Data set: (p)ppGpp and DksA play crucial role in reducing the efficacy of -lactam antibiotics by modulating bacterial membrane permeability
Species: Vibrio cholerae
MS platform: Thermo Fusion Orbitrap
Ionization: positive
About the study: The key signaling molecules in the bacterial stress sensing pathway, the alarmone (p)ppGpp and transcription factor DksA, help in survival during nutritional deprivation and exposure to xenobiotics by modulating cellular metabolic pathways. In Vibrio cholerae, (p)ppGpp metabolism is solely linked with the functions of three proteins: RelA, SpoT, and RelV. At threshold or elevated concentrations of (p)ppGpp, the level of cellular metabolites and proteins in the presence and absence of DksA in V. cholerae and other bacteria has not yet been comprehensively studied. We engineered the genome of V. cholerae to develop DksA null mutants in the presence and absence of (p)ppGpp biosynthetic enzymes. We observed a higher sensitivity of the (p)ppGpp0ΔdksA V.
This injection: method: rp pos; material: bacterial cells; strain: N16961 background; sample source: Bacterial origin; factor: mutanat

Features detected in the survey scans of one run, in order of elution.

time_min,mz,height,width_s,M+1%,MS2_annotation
10.03,413.3238,2.2e5,9,22,
10.03,277.1799,2.1e5,7,19,C17H25O3+
10.03,540.4470,2.1e5,9,31,
10.03,545.4024,2.1e5,9,31,
10.03,496.4208,1.9e5,7,26,
10.03,452.3946,1.4e5,7,25,
10.03,479.3943,1.1e5,9,26,
10.03,391.3419,1.0e5,9,22,
10.03,326.3783,9.8e4,7,-,
10.03,523.4205,9.1e4,9,30,
10.03,435.3681,8.8e4,9,30,
10.03,408.3684,8.5e4,9,25,
10.03,347.3156,5.0e4,9,-,
10.06,330.3368,3.6e7,7,21,C20H44NO2+
10.06,374.3630,2.6e6,5,23,
10.06,193.1587,2.5e5,12,13,C13H21O+
10.06,377.7384,1.7e5,41,45,
10.06,352.3187,1.6e5,5,-,
10.06,215.1407,8.6e4,12,-,
10.06,385.7245,7.6e4,44,14,
10.06,741.4678,4.8e4,48,-,
10.09,716.5228,7.1e6,44,43,PE 34:2; C39H74NO8P [M+H]+
10.09,328.3212,1.6e5,5,-,C20H42NO2+
10.09,300.3261,1.0e5,5,-,
10.09,249.1850,8.5e4,7,-,
10.09,219.1743,4.7e4,9,-,
10.12,286.3105,4.2e6,5,20,
10.12,337.2349,9.3e4,7,20,
10.12,284.3312,6.8e4,9,-,
10.14,200.2009,3.2e5,9,-,
10.14,550.4465,3.2e5,5,-,
10.14,298.2740,1.9e5,5,-,
10.14,299.3058,5.2e4,11,-,
10.14,270.3155,4.7e4,7,-,
10.14,332.2794,4.4e4,9,-,
10.17,356.3524,3.3e6,7,24,
10.17,304.2999,3.6e5,11,21,C21H38N+
10.17,372.3472,2.7e5,7,25,
10.17,242.2842,2.5e5,7,-,C16H36N+
10.17,298.3105,2.2e5,11,18,C19H40NO+
10.17,400.3786,2.1e5,7,26,C24H50NO3+
10.17,547.4721,6.7e4,66,38,
10.17,394.3292,6.6e4,7,-,
10.17,256.2999,4.3e4,7,-,
10.20,267.1720,1.6e5,7,-,
10.20,388.3422,1.1e5,14,21,
10.20,424.2459,6.3e4,12,-,
10.20,634.4441,5.4e4,27,-,
10.23,344.3161,3.2e6,7,21,
10.23,301.1412,1.5e6,7,18,
10.23,279.1592,1.3e6,7,17,
10.23,312.3261,3.1e5,7,22,C20H42NO+
10.23,149.0234,2.0e5,7,-,
10.23,205.0860,1.3e5,9,-,C12H13O3+
10.26,162.0761,2.7e5,115,-,C6H12NO4+
10.26,74.0966,1.0e5,161,-,
10.26,311.1264,8.8e4,7,-,
10.29,371.3269,6.1e5,5,22,Myristamidopropyl betaine; C21H43N2O3 [M]+
10.29,272.2220,2.4e5,7,-,
10.29,706.5018,1.8e5,21,38,C37H73NO9P+
10.29,293.2086,6.1e4,9,-,
10.29,271.2268,5.4e4,11,-,
10.32,270.2792,8.7e4,7,-,
10.35,764.5435,1.7e5,44,47,PG 34:2; C40H75O10P [M+NH4]+
10.35,321.1496,1.0e5,11,15,
10.35,271.1693,9.8e4,5,-,
10.35,343.1315,7.4e4,9,17,
10.35,678.5070,5.6e4,41,-,
10.38,358.3681,1.7e7,5,23,C22H48NO2+
10.38,402.3943,1.5e6,5,27,
10.38,549.4878,1.2e6,92,39,C35H66O5 [M+H-H2O]+
10.38,426.2616,7.1e5,5,21,
10.38,721.5012,5.7e5,67,45,C38H73O10P [M+H]+
10.38,738.5277,5.1e5,44,44,PG 32:1; C38H73O10P [M+NH4]+
10.38,688.4911,3.7e5,55,41,
10.38,575.5033,3.2e5,62,44,
10.38,769.4989,2.5e5,60,46,C40H75O10P [M+Na]+
10.38,747.5169,2.2e5,60,46,C40H76O10P+
10.38,745.4888,7.2e4,64,-,
10.38,297.2037,7.2e4,7,-,
10.44,314.3419,1.3e6,5,21,
10.44,386.3265,1.3e5,7,-,
10.44,356.3524,8.7e4,7,-,
10.44,328.3575,6.7e4,7,-,
10.47,315.1567,1.3e5,7,18,
10.47,293.1748,1.1e5,7,17,
10.47,312.3262,5.5e4,9,-,
10.50,270.3156,4.3e5,5,-,C18H40N+
10.50,205.1587,3.3e5,7,13,C14H21O+
10.50,298.3469,1.1e5,7,16,
10.50,328.3211,1.1e5,7,-,
10.50,123.0805,6.9e4,5,-,
10.50,545.4161,6.6e4,9,-,
10.50,284.3312,5.9e4,5,-,
10.50,704.4861,5.6e4,16,37,
10.53,384.3473,2.2e6,11,24,C23H46NO3+
10.53,453.2806,7.6e5,14,14,
10.53,338.3418,6.8e5,11,24,C22H44NO+
10.53,474.2591,1.9e5,12,21,C21H42NO7P [M+Na]+
10.53,311.2581,9.8e4,14,16,
10.53,789.6689,4.9e4,7,-,
10.56,372.3474,4.3e6,7,24,
10.56,406.3293,1.1e6,9,23,C23H45NNaO3+
10.56,486.3789,2.3e5,5,-,C27H52NO6+
10.56,416.3735,1.1e5,12,24,
10.56,321.2400,8.5e4,7,-,
10.56,466.5347,7.5e4,25,39,
10.56,386.3628,5.1e4,5,-,
10.59,743.4831,7.6e5,64,42,C38H73O10P [M+Na]+
10.59,712.4887,4.4e5,36,40,
10.59,591.4960,1.9e5,12,37,
10.59,740.5193,1.4e5,28,39,
10.59,341.2000,9.2e4,7,-,
10.59,551.5037,8.5e4,73,46,
10.59,586.5407,8.3e4,36,43,
10.59,685.4358,7.2e4,11,57,
10.59,343.1931,6.0e4,7,-,
10.59,319.2243,5.1e4,9,-,
10.59,447.3467,4.7e4,12,28,
10.59,469.3288,4.3e4,9,-,
10.62,718.5383,2.6e6,37,43,PE 34:1; C39H76NO8P [M+H]+
10.62,744.5535,4.0e5,43,46,
10.62,309.2037,3.1e5,7,17,
10.62,730.5380,1.1e5,39,42,PE 35:2; C40H76NO8P [M+H]+
10.62,357.1471,1.1e5,11,20,
10.62,663.4541,8.1e4,41,-,
10.62,287.2217,5.5e4,11,-,
10.62,580.4449,5.0e4,11,35,
10.62,304.2483,4.7e4,7,-,
10.65,452.2773,3.3e6,14,-,LPE 16:1; C21H42NO7P [M+H]+
10.65,284.2948,2.3e5,7,19,
10.65,335.1651,1.4e5,12,19,
10.65,293.2086,1.1e5,9,-,
10.65,483.2718,5.7e4,9,-,
10.68,693.5150,1.1e5,32,13,
10.71,259.2057,8.3e4,7,-,
10.71,272.2584,8.0e4,9,-,
10.71,356.7419,6.4e4,46,52,
10.74,381.2975,1.8e5,7,23,
10.74,364.7306,1.3e5,45,45,
10.74,341.3050,1.2e5,7,-,
10.74,228.2322,8.0e4,7,-,
10.74,522.5973,5.1e4,41,-,
10.77,690.5071,9.5e6,34,41,
10.77,364.2611,1.1e5,5,-,
10.77,299.2582,8.0e4,11,-,
10.77,676.4918,6.7e4,21,-,
10.77,321.2400,5.6e4,11,-,
10.80,399.3582,5.3e5,7,22,
10.80,371.2583,4.5e4,9,-,
10.83,456.4413,5.6e5,7,30,C28H58NO3+
10.83,283.2632,5.8e4,12,22,
10.86,359.7471,4.8e4,18,-,
10.89,507.3294,9.1e4,9,29,
10.89,590.4264,8.9e4,9,35,
10.89,634.4528,8.5e4,9,37,
10.89,463.3030,8.2e4,9,-,
10.89,551.3554,7.6e4,9,29,
10.89,595.3820,7.5e4,9,39,
10.89,678.4804,6.7e4,9,-,
10.89,502.3740,6.4e4,9,29,
10.89,328.2847,5.7e4,9,-,
10.89,419.2770,5.0e4,7,-,
10.89,458.3478,4.5e4,9,-,
10.89,766.5325,4.5e4,9,45,
10.92,664.4915,1.0e7,20,39,PE 30:0; C35H70NO8P [M+H]+
10.92,325.2351,5.5e5,5,-,
10.92,686.4732,3.6e5,20,37,C35H70NO8P [M+Na]+
10.92,351.7229,1.7e5,18,35,
10.92,546.4003,7.4e4,9,35,
10.92,639.4084,6.6e4,9,38,
10.92,683.4339,5.3e4,9,-,
10.98,662.4759,2.1e6,14,38,
10.98,349.1808,9.3e4,16,18,
10.98,310.3105,8.7e4,9,23,
10.98,684.4573,6.7e4,12,37,
10.98,371.1627,4.6e4,16,26,
10.98,702.5074,4.4e4,23,43,
11.00,512.4157,2.0e5,9,25,C26H58NO8+
11.00,693.5271,1.9e5,20,25,
11.00,473.3449,1.7e5,9,25,
11.00,468.3895,1.6e5,9,23,
11.00,517.3711,1.6e5,9,24,
11.00,256.2635,1.6e5,9,14,
11.00,429.3187,1.4e5,9,24,
11.00,605.4233,1.1e5,9,34,
11.00,428.3371,9.5e4,7,-,
11.00,644.4943,9.3e4,7,36,
11.00,649.4498,7.7e4,7,32,
11.00,424.3633,7.6e4,9,25,
11.00,451.3630,7.6e4,7,29,
11.00,495.3892,6.9e4,7,25,
11.00,539.4154,5.8e4,7,33,
11.00,688.5204,5.5e4,7,39,
11.00,407.3370,4.5e4,9,-,
11.00,693.4760,4.5e4,7,41,
11.03,556.4418,1.7e5,7,27,
11.03,600.4682,1.3e5,7,29,
11.03,561.3972,1.3e5,9,31,
11.03,496.3397,1.2e5,7,29,
